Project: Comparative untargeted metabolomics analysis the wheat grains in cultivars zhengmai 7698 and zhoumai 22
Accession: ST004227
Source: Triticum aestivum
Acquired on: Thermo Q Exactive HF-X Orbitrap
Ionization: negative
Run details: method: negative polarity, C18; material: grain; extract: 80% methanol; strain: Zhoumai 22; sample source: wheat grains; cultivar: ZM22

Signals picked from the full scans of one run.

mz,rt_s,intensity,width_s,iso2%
521.005,383,2.0e6,49,-
493.240,383,2.0e6,10,-
531.008,383,2.0e6,52,-
366.984,383,1.9e6,50,-
583.042,383,1.9e6,33,-
454.995,383,1.9e6,55,-
543.047,383,1.7e6,26,-
327.158,383,1.7e6,5,-
413.042,383,1.6e6,10,-
593.046,383,1.6e6,27,-
521.024,383,1.5e6,45,-
373.029,383,1.4e6,23,-
523.039,383,1.4e6,28,-
394.995,383,3.4e6,49,-
537.018,383,3.0e6,40,-
362.989,383,2.9e6,47,-
425.005,383,2.8e6,59,-
499.021,383,2.8e6,42,-
285.207,383,2.7e6,5,-
401.023,383,2.5e6,57,-
527.015,383,2.3e6,51,-
490.996,383,2.3e6,48,-
398.989,383,2.2e6,56,-
565.012,383,2.1e6,37,-
364.986,383,2.1e6,69,-
410.990,383,2.1e6,52,-
392.206,383,2.0e6,3,-
458.989,383,1.8e6,58,-
565.051,383,1.8e6,26,-
441.036,383,1.8e6,53,-
423.237,384,6.1e6,10,-
487.021,384,5.2e6,35,-
435.008,384,4.6e6,45,-
403.001,384,4.1e6,47,-
505.011,384,3.9e6,43,-
543.318,384,3.2e6,6,-
443.015,384,3.2e6,61,-
419.014,384,3.1e6,56,-
479.015,384,3.0e6,53,-
452.999,384,2.9e6,56,-
551.035,384,2.8e6,36,-
432.992,384,2.8e6,59,-
579.029,384,2.6e6,37,-
493.012,384,2.6e6,60,-
431.033,384,2.5e6,40,-
749.361,384,2.4e6,4,-
569.025,384,2.3e6,38,-
481.030,384,2.3e6,47,-
433.029,384,2.2e6,42,-
549.019,384,2.2e6,27,-
473.025,384,2.2e6,60,-
442.996,384,2.0e6,58,-
553.012,384,2.0e6,37,-
424.986,384,1.9e6,37,-
507.008,384,1.8e6,46,-
541.031,384,1.8e6,39,-
559.022,384,1.8e6,33,-
555.008,384,1.8e6,42,-
412.986,384,1.7e6,43,-
601.032,384,1.7e6,29,-
334.978,384,1.7e6,17,-
539.015,384,1.6e6,37,-
448.986,384,1.6e6,34,-
427.234,384,1.5e6,3,-
137.023,384,1.4e6,120,-
251.092,384,5.9e6,4,-
341.062,384,5.1e6,5,-
311.259,384,3.5e6,7,-
179.107,384,3.2e6,4,-
273.075,384,2.5e6,3,-
420.992,384,2.4e6,61,-
499.003,384,2.2e6,56,-
705.371,384,2.1e6,5,-
611.036,384,1.5e6,26,-
375.007,385,4.1e6,53,-
355.211,386,5.3e6,5,-
311.187,386,2.0e6,3,-
595.021,386,1.5e6,4,-
445.182,386,1.3e6,5,-
362.970,386,8.8e6,4,-
487.328,386,5.6e6,6,-
296.978,386,3.9e6,5,-
509.005,386,1.8e6,64,-
195.139,387,5.5e6,6,-
589.324,387,2.9e6,5,-
567.316,387,2.7e6,6,-
611.305,387,1.4e6,4,-
555.316,387,1.3e6,3,-
261.111,387,9.3e6,5,-
255.066,387,9.2e6,4,-
485.312,387,9.1e6,9,-
229.144,387,9.0e6,4,-
251.126,387,4.8e6,4,-
223.134,387,2.8e6,5,-
457.011,387,2.6e6,66,-
314.143,387,2.5e6,4,-
329.098,387,2.0e6,5,-
531.028,387,1.9e6,40,-
480.992,387,1.7e6,47,-
567.028,387,1.5e6,38,-
